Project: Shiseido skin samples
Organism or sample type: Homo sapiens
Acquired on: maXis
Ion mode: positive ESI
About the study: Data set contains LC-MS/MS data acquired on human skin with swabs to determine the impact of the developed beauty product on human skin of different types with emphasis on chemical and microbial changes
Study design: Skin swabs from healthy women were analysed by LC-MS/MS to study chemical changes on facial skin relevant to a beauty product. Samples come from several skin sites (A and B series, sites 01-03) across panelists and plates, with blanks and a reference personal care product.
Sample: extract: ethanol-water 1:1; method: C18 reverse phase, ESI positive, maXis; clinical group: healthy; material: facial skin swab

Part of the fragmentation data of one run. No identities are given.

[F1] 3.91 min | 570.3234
peaks <- data.frame(peak_mz = c(89.058, 95.048, 138.063, 268.945, 297.113, 309.188, 310.129, 339.149, 347.135, 351.068, 367.819, 390.360, 409.214, 415.257, 436.213, 455.702, 458.327, 463.812, 473.109, 473.803, 510.009, 549.353),
  height = c(999, 141, 149, 137, 266, 341, 141, 196, 174, 149, 196, 228, 141, 319, 157, 153, 161, 157, 188, 176, 180, 170))

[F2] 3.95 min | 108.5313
peaks <- data.frame(peak_mz = c(97.027, 98.510, 98.911, 105.015),
  height = c(217, 999, 123, 372))

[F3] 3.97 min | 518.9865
peaks <- data.frame(peak_mz = c(89.058, 131.071, 160.084, 215.052, 221.139, 240.106, 266.062, 267.096, 317.874, 343.146, 368.869, 403.735, 405.986, 430.161, 451.810, 453.943, 498.488, 498.572, 506.270, 507.500, 508.003, 517.257),
  height = c(339, 481, 341, 280, 224, 297, 322, 227, 327, 232, 218, 249, 336, 221, 249, 397, 420, 339, 288, 999, 207, 252))

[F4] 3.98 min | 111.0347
peaks <- data.frame(peak_mz = c(74.973, 79.017, 87.003, 97.027),
  height = c(276, 999, 659, 565))

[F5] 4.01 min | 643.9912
peaks <- data.frame(peak_mz = c(133.124, 167.076, 209.079, 271.177, 282.225, 291.177, 304.041, 304.848, 313.081, 324.177, 327.198, 340.350, 351.206, 353.092, 421.119, 429.118, 498.655, 526.767, 597.563, 602.034, 629.323, 641.828),
  height = c(950, 570, 760, 950, 584, 753, 626, 774, 886, 816, 718, 640, 626, 823, 746, 795, 584, 605, 999, 591, 718, 577))

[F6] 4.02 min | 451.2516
peaks <- data.frame(peak_mz = c(101.063, 151.073, 172.123, 182.078, 202.103, 237.122, 243.858, 269.082, 288.061, 307.819, 335.180, 393.237, 400.388, 405.229, 414.181, 425.329, 433.253, 440.341, 441.042, 444.166, 449.249, 449.287),
  height = c(271, 213, 226, 197, 237, 273, 289, 229, 258, 216, 615, 494, 302, 239, 210, 231, 405, 350, 221, 302, 999, 245))

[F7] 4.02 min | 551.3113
peaks <- data.frame(peak_mz = c(115.955, 166.052, 184.953, 223.089, 228.024, 268.022, 275.052, 275.144, 311.214, 321.126, 328.152, 393.815, 405.295, 434.789, 461.738, 472.496, 473.242, 478.002, 494.881, 497.792, 528.516, 549.303),
  height = c(389, 375, 338, 257, 360, 297, 330, 386, 294, 316, 419, 488, 334, 301, 286, 305, 364, 378, 367, 294, 301, 999))

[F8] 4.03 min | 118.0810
peaks <- data.frame(peak_mz = c(99.983, 100.023),
  height = c(999, 684))

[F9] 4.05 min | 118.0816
peaks <- data.frame(peak_mz = c(116.353),
  height = c(999))

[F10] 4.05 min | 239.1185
peaks <- data.frame(peak_mz = c(105.030, 149.018, 153.091, 163.074, 178.097, 185.905, 194.819),
  height = c(368, 224, 173, 999, 400, 274, 48))

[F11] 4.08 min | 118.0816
peaks <- data.frame(peak_mz = c(97.027, 99.949, 100.021),
  height = c(360, 385, 999))

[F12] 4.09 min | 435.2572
peaks <- data.frame(peak_mz = c(99.041, 219.027, 283.186, 305.044, 321.231, 342.409, 368.932, 371.726, 373.221, 375.144, 393.872, 401.224, 408.144, 408.167, 409.183, 414.888, 415.239, 416.232, 417.278, 419.306, 422.869, 433.249),
  height = c(205, 270, 322, 362, 234, 516, 193, 185, 463, 330, 516, 290, 205, 165, 185, 234, 250, 169, 262, 487, 354, 999))

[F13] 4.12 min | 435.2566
peaks <- data.frame(peak_mz = c(121.114, 163.109, 174.024, 181.050, 182.131, 205.177, 213.115, 233.115, 259.814, 262.838, 263.133, 275.161, 289.118, 319.673, 373.193, 377.231, 392.824, 400.225, 401.227, 415.240, 433.225, 433.260),
  height = c(514, 333, 540, 426, 291, 358, 291, 443, 426, 502, 308, 287, 354, 354, 434, 333, 303, 287, 274, 350, 662, 999))

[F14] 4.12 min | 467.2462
peaks <- data.frame(peak_mz = c(144.077, 218.087, 285.195, 304.996, 309.176, 317.863, 359.869, 368.874, 375.815, 375.876, 408.905, 419.016, 422.885, 428.838, 429.845, 438.747, 439.077, 446.857, 447.891, 450.823, 451.216, 454.378),
  height = c(647, 549, 684, 524, 999, 684, 512, 635, 512, 530, 500, 709, 616, 475, 696, 530, 641, 777, 795, 561, 536, 604))

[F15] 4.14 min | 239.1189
peaks <- data.frame(peak_mz = c(79.052, 105.031, 117.096, 155.067, 163.071, 173.927, 193.055, 197.994, 224.214),
  height = c(220, 274, 168, 238, 999, 313, 186, 210, 210))

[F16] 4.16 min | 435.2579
peaks <- data.frame(peak_mz = c(118.099, 160.082, 167.066, 205.084, 205.124, 209.077, 228.119, 241.107, 253.115, 291.194, 295.184, 305.003, 319.192, 359.128, 361.815, 364.232, 368.876, 387.201, 408.828, 413.157, 417.253, 433.254),
  height = c(268, 196, 140, 129, 164, 136, 88, 190, 101, 170, 147, 121, 149, 117, 166, 127, 134, 149, 209, 186, 190, 999))

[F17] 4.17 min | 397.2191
peaks <- data.frame(peak_mz = c(103.076, 117.089, 147.096, 161.123, 163.145, 189.127, 209.154, 239.899, 243.095, 272.155, 275.138, 280.226, 284.170, 291.290, 297.350, 303.144, 340.885, 352.049, 377.903, 388.881, 395.245, 395.274),
  height = c(612, 999, 364, 329, 314, 372, 275, 527, 294, 283, 275, 407, 643, 321, 279, 488, 364, 399, 275, 287, 333, 364))

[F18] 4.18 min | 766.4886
peaks <- data.frame(peak_mz = c(103.073, 117.093, 123.080, 135.009, 151.072, 157.096, 161.120, 176.100, 219.134, 286.238, 381.060, 382.120, 387.117, 447.093, 475.663, 496.761, 512.299, 566.230, 589.184, 644.739, 687.881, 754.393),
  height = c(596, 999, 621, 551, 730, 692, 576, 596, 576, 647, 609, 538, 628, 576, 737, 768, 634, 551, 641, 602, 749, 609))

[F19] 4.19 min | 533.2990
peaks <- data.frame(peak_mz = c(103.086, 117.091, 133.085, 143.105, 145.021, 147.095, 163.117, 178.107, 191.125, 233.066, 250.142, 251.167, 303.198, 323.216, 393.206, 435.104, 461.249, 488.809, 511.038, 518.324, 531.247, 533.297),
  height = c(220, 145, 158, 186, 199, 182, 141, 199, 192, 158, 220, 186, 179, 145, 365, 169, 171, 171, 196, 192, 156, 999))

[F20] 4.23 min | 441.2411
peaks <- data.frame(peak_mz = c(103.075, 117.092, 131.122, 133.085, 159.094, 167.108, 175.130, 177.121, 187.114, 191.161, 209.128, 234.077, 237.070, 254.904, 275.144, 290.170, 315.201, 371.875, 379.222, 383.173, 438.243, 438.779),
  height = c(999, 527, 325, 318, 304, 301, 318, 383, 506, 325, 332, 315, 315, 359, 318, 328, 359, 390, 294, 301, 369, 951))

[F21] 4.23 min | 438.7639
peaks <- data.frame(peak_mz = c(103.072, 117.091, 133.085, 147.098, 148.130, 151.083, 157.081, 177.108, 182.098, 187.107, 200.090, 205.146, 246.140, 263.135, 268.162, 281.005, 289.108, 366.864, 407.222, 421.227, 436.263, 437.238),
  height = c(999, 438, 608, 611, 366, 310, 354, 320, 416, 304, 310, 310, 310, 453, 335, 320, 351, 407, 332, 459, 376, 419))

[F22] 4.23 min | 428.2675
peaks <- data.frame(peak_mz = c(89.058, 103.075, 133.088, 147.101, 161.105, 184.119, 193.082, 205.147, 207.138, 224.134, 275.122, 285.117, 293.273, 295.870, 297.187, 305.186, 360.231, 370.870, 391.878, 395.439, 426.245, 426.744),
  height = c(761, 560, 373, 794, 383, 546, 481, 369, 392, 415, 392, 406, 458, 415, 509, 360, 406, 392, 430, 476, 999, 392))

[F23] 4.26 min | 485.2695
peaks <- data.frame(peak_mz = c(89.062, 103.074, 104.090, 117.090, 129.092, 143.057, 144.112, 147.100, 231.161, 235.162, 239.129, 272.792, 292.140, 309.166, 348.311, 353.206, 408.194, 434.240, 468.858, 482.270, 482.799, 483.316),
  height = c(148, 999, 155, 205, 160, 169, 189, 242, 204, 154, 192, 179, 154, 152, 155, 163, 249, 179, 166, 309, 867, 148))

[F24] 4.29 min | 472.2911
peaks <- data.frame(peak_mz = c(87.078, 103.073, 104.077, 117.087, 131.067, 133.085, 147.102, 173.120, 175.019, 177.113, 178.114, 206.134, 251.081, 282.874, 327.223, 391.188, 394.228, 456.327, 459.841, 469.279, 470.275, 470.780),
  height = c(109, 510, 156, 369, 127, 133, 220, 179, 176, 225, 156, 126, 139, 114, 110, 138, 139, 124, 182, 121, 999, 139))

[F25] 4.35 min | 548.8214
peaks <- data.frame(peak_mz = c(87.042, 89.059, 103.075, 109.061, 117.092, 133.084, 147.100, 161.115, 184.123, 197.127, 297.202, 309.174, 319.931, 332.160, 349.160, 352.228, 468.257, 475.273, 477.257, 495.280, 547.287, 547.312),
  height = c(315, 515, 999, 198, 337, 753, 515, 350, 195, 193, 270, 219, 191, 187, 326, 195, 208, 213, 189, 282, 285, 204))

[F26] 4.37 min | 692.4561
peaks <- data.frame(peak_mz = c(103.074, 117.091, 147.100, 173.097, 181.101, 297.156, 304.892, 311.888, 329.230, 333.208, 339.673, 358.818, 471.195, 488.295, 493.331, 531.213, 550.757, 553.723, 561.390, 648.313, 684.086, 690.407),
  height = c(590, 999, 597, 506, 500, 519, 532, 616, 584, 759, 616, 500, 564, 746, 512, 727, 584, 532, 512, 532, 733, 590))

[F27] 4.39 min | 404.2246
peaks <- data.frame(peak_mz = c(89.059, 103.076, 104.082, 105.132, 109.060, 117.094, 119.095, 133.088, 177.114, 203.064, 207.147, 209.126, 217.140, 223.162, 224.130, 231.134, 271.134, 295.156, 312.847, 342.874, 348.802, 401.724),
  height = c(999, 944, 509, 363, 391, 372, 418, 912, 377, 418, 368, 681, 381, 368, 958, 440, 477, 381, 481, 377, 418, 559))

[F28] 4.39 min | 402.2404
peaks <- data.frame(peak_mz = c(87.046, 89.058, 103.074, 117.087, 133.086, 137.057, 147.101, 176.122, 177.111, 178.122, 187.093, 189.044, 199.097, 223.153, 224.140, 253.153, 276.146, 283.181, 351.242, 370.205, 386.385, 402.238),
  height = c(150, 341, 999, 171, 360, 145, 338, 154, 257, 181, 206, 188, 157, 139, 140, 139, 160, 163, 140, 140, 160, 207))

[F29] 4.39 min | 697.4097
peaks <- data.frame(peak_mz = c(155.108, 224.096, 245.930, 256.176, 302.106, 335.091, 399.126, 401.238, 423.739, 426.246, 527.203, 547.155, 560.878, 563.518, 590.102, 612.241, 639.834, 651.354, 671.004, 694.280, 695.281, 695.693),
  height = c(655, 738, 755, 848, 772, 722, 781, 856, 831, 991, 789, 663, 823, 646, 931, 823, 864, 957, 999, 764, 705, 764))

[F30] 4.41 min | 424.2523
peaks <- data.frame(peak_mz = c(89.060, 103.075, 103.101, 117.090, 133.085, 147.099, 148.101, 165.098, 177.111, 180.103, 187.113, 191.128, 205.138, 209.141, 231.135, 253.155, 264.177, 297.181, 298.182, 301.163, 315.178, 371.909),
  height = c(106, 999, 99, 166, 129, 316, 71, 69, 270, 122, 75, 96, 82, 113, 99, 101, 64, 86, 71, 68, 86, 62))
